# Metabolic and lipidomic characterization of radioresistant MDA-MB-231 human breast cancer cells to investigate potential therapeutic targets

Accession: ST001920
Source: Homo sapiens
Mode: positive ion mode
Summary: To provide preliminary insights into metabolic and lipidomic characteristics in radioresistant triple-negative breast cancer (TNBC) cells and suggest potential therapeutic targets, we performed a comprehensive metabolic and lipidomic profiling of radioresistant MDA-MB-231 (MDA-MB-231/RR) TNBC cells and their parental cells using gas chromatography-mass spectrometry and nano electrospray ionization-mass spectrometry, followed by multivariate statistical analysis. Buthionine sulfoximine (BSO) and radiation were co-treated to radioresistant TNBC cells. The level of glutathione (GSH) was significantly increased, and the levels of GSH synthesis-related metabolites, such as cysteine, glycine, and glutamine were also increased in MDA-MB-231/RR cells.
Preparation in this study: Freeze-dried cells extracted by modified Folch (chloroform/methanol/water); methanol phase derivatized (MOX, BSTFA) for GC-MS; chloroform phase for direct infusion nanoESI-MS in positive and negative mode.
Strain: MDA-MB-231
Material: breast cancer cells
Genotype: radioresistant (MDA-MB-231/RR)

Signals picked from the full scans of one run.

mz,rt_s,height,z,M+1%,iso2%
612.7,28,2.0e4,-,-,-
833.4,28,2.0e4,-,-,-
986.5,28,2.0e4,-,-,-
687.4,28,1.9e4,-,-,-
608.3,28,3.2e4,-,-,-
615.0,28,3.1e4,-,-,-
834.1,28,2.6e4,-,-,-
586.2,28,2.6e4,-,-,-
825.1,28,2.5e4,-,-,-
632.7,28,2.3e4,-,-,-
706.5,28,2.1e4,-,-,-
707.7,28,2.1e4,-,-,-
827.0,28,2.0e4,-,-,-
688.5,28,2.0e4,-,-,-
762.5,28,3.2e4,-,-,-
758.1,28,3.2e4,-,-,-
585.6,28,3.0e4,-,-,-
797.5,28,2.5e4,-,-,-
718.4,28,2.5e4,-,-,-
704.5,28,2.3e4,-,-,-
849.5,28,2.0e4,-,-,-
896.6,28,3.1e4,1,54,-
1097.5,28,2.1e4,-,-,-
838.3,28,1.9e4,1,79,-
577.7,28,1.9e4,-,-,-
804.7,28,3.4e4,-,-,-
748.5,28,2.8e4,-,-,-
1168.3,28,2.1e4,-,-,-
795.4,28,2.1e4,-,-,-
663.6,28,2.0e4,-,-,-
840.9,28,1.9e4,-,-,-
828.7,29,2.5e4,-,-,-
1037.0,29,2.3e4,1,77,-
705.6,29,2.1e4,-,-,-
631.7,29,2.1e4,-,-,-
724.3,29,2.0e4,-,-,-
606.1,29,1.9e4,-,-,-
641.1,29,2.3e4,-,-,-
776.4,29,2.1e4,-,-,-
686.1,29,2.1e4,-,-,-
814.6,29,2.0e4,-,-,-
1055.9,29,1.9e4,-,-,-
822.6,29,2.4e4,-,-,-
616.8,29,2.4e4,1,62,-
1015.3,29,2.1e4,-,-,-
776.7,29,1.9e4,-,-,-
784.7,29,2.9e4,-,-,-
754.6,29,2.4e4,-,-,-
508.8,29,2.3e4,-,-,-
611.9,29,2.3e4,-,-,-
818.1,29,3.5e4,-,-,-
817.0,29,3.4e4,-,-,-
532.1,29,2.6e4,-,-,-
1036.4,29,2.4e4,-,-,-
606.9,29,2.3e4,-,-,-
844.4,29,2.2e4,-,-,-
719.9,29,2.1e4,-,-,-
1034.6,29,1.9e4,-,-,-
762.4,29,3.4e4,-,-,-
584.8,29,3.1e4,-,-,-
704.2,29,2.3e4,-,-,-
615.4,29,2.3e4,-,-,-
822.8,29,2.7e4,-,-,-
616.1,29,2.0e4,-,-,-
485.0,29,2.0e4,-,-,-
835.9,29,1.9e4,-,-,-
600.2,29,1.9e4,-,-,-
959.1,29,1.9e4,-,-,-
1009.2,29,3.4e4,-,-,-
646.6,29,2.0e4,-,-,-
933.8,29,1.9e4,-,-,-
578.9,30,3.3e4,-,-,-
814.8,30,3.1e4,-,-,-
774.5,30,2.9e4,-,-,-
703.2,30,2.6e4,-,-,-
613.0,30,2.4e4,-,-,-
641.4,30,2.2e4,-,-,-
837.0,30,2.1e4,-,-,-
828.4,30,2.1e4,1,64,-
782.4,30,3.0e4,-,-,-
895.4,30,3.0e4,-,-,-
576.4,30,2.4e4,-,-,-
626.0,30,2.3e4,-,-,-
810.8,30,2.2e4,-,-,-
703.5,30,2.2e4,-,-,-
826.5,30,2.0e4,-,-,-
584.5,30,2.7e4,-,-,-
704.8,30,2.2e4,-,-,-
838.2,30,2.1e4,-,-,-
1057.9,30,2.0e4,-,-,-
1041.5,30,1.9e4,-,-,-
608.7,30,3.4e4,-,-,-
816.2,30,2.4e4,-,-,-
684.1,30,2.4e4,-,-,-
721.2,30,2.0e4,-,-,-
746.1,30,2.0e4,-,-,-
579.3,30,2.4e4,-,-,-
670.2,30,2.2e4,-,-,-
684.8,30,2.1e4,-,-,-
592.7,30,3.5e4,-,-,-
